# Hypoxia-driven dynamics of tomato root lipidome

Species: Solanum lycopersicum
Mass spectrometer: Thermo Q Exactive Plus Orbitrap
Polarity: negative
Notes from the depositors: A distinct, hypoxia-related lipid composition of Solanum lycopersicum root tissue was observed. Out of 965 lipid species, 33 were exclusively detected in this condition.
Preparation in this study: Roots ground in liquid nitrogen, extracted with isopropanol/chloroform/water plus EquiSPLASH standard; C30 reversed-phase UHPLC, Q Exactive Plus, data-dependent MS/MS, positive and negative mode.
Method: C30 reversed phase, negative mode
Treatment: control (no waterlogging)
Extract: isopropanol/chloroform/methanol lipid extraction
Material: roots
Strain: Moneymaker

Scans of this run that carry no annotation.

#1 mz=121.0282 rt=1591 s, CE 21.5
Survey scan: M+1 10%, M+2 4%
121.028:999 94.028:63 71.025:22 70.926:143 65.045:27 56.022:25

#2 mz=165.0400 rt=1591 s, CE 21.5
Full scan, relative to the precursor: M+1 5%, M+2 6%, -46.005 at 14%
165.040:863 150.007:30 149.008:999 137.024:27 121.065:46 121.028:190

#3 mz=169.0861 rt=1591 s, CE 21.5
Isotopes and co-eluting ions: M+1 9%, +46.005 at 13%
169.086:421 134.864:77 125.096:999 125.060:68 119.870:41 100.965:30 97.064:37 71.991:32 71.049:89

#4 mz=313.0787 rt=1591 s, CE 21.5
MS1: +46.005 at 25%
297.047:59 255.233:61 163.839:70 91.021:999 75.007:438

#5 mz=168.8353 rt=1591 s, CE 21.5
168.835:948 128.928:35 125.096:999 125.060:84 123.080:43 118.105:32 115.837:32 97.064:79 71.049:72 69.908:352

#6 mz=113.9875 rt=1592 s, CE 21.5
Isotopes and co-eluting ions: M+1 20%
113.988:195 97.930:59 69.998:874 68.994:999 59.049:40 57.033:28

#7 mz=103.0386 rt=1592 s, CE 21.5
103.039:289 59.049:255 59.012:87 57.033:999

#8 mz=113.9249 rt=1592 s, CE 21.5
113.925:573 97.930:61 69.998:847 68.994:999 59.049:25 57.033:29

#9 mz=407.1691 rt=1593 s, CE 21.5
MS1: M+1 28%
338.090:38 112.984:999 85.950:38 68.994:62

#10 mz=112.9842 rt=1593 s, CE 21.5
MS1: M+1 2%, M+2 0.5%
112.984:88 68.994:999

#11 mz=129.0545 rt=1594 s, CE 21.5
129.054:284 101.023:390 98.902:181 85.028:999 67.912:189

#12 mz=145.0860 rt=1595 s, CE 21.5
145.086:195 116.927:40 116.919:126 115.919:999 101.932:21 101.059:170 100.932:426 99.924:50 99.080:112 83.049:192

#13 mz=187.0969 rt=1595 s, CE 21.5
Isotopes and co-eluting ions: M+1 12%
187.097:999 169.086:27 159.893:207 158.892:153 143.898:140 142.897:125 126.099:24 125.096:468 115.920:22 99.925:20

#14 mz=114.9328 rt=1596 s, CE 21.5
114.933:999 109.886:29 99.924:381 97.930:78 81.103:30 71.012:53 68.994:582 54.997:37

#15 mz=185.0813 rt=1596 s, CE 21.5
185.081:441 167.070:49 156.894:999 141.904:52 141.091:642 140.899:637 138.890:128 125.096:229 123.080:53 97.064:52

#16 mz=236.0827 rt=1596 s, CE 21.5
236.084:186 203.940:192 178.040:999 176.025:757 174.009:308 145.930:209 103.919:456 91.930:178 70.047:489 70.043:226

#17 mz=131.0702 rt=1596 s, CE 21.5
131.070:609 113.925:559 92.084:133 87.044:999 85.065:468

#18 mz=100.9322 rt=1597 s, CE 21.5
101.022:14 100.967:12 100.944:200 100.932:999 100.925:524 99.924:353

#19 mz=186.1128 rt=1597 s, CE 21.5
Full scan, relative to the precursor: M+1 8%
186.113:999 158.892:196 142.897:157 141.904:22 139.888:26 127.888:23 125.096:690 97.064:21 71.025:87 57.974:17

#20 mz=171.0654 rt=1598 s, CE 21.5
171.065:560 127.111:159 127.075:999 117.122:79 111.080:118 99.080:126 62.907:72 52.967:82

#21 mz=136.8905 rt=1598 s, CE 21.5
136.891:999 93.044:70 93.033:404 86.107:37

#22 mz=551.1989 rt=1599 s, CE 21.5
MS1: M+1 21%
112.984:999 70.293:45 70.289:68 68.994:95

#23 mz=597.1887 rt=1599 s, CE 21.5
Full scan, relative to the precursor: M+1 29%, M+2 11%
445.861:44 158.975:999 115.919:522 112.984:107 100.932:164 76.902:37

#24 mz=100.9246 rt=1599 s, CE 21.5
101.023:15 100.944:170 100.932:999 100.925:485 99.924:324

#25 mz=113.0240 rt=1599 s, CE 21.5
68.994:999

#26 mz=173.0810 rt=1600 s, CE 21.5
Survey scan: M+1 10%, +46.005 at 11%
173.081:999 129.878:148 129.091:46 129.054:47 127.112:38 115.919:33 112.083:34 111.080:531 99.924:43 59.012:46

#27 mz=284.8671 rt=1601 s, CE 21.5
252.877:999 190.960:39 185.103:42 158.889:111 112.984:87 76.944:42

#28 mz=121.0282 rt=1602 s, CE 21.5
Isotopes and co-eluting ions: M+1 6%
121.028:999 94.028:59 81.898:22 79.988:21

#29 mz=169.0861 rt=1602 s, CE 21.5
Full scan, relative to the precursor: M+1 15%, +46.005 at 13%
169.086:389 134.864:51 132.866:34 130.029:39 128.870:33 125.096:999 125.059:111 97.064:42 71.049:66 70.907:138

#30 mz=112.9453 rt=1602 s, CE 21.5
68.994:999
